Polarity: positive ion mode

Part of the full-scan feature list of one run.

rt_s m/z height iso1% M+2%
732 114.017 7.1e0 - -
733 141.957 4.1e1 - -
733 100.012 1.7e1 - -
733 445.330 1.7e1 - -
733 146.974 5.1e0 - -
733 114.963 5.2e0 - -
733 153.123 3.0e0 - -
734 176.973 3.0e0 - -
734 410.349 2.2e1 - -
734 101.074 1.4e1 - -
734 101.504 6.5e0 - -
734 124.962 5.1e0 - -
735 111.523 3.3e1 - -
735 183.964 4.1e0 - -
735 129.961 3.0e0 - -
735 579.286 2.0e1 - -
735 125.969 1.5e1 - -
735 149.949 8.1e0 - -
736 140.954 1.6e1 - -
736 112.962 7.3e0 - -
736 102.128 7.1e0 - -
736 101.010 6.0e0 - -
736 205.193 4.1e0 - -
736 143.041 3.0e0 - -
736 142.997 1.1e1 - -
737 143.963 3.9e1 - -
737 137.965 1.4e1 - -
737 165.987 1.3e1 - -
737 112.395 4.1e0 - -
737 151.978 3.0e0 - -
737 140.994 2.3e1 - -
737 130.966 1.8e1 - -
737 111.981 1.1e1 - -
737 108.022 5.1e0 - -
738 113.016 2.2e1 - -
738 580.276 1.1e1 - -
738 112.518 3.1e1 - -
738 579.301 2.2e1 - -
738 158.001 1.7e1 - -
738 389.824 2.0e0 - -
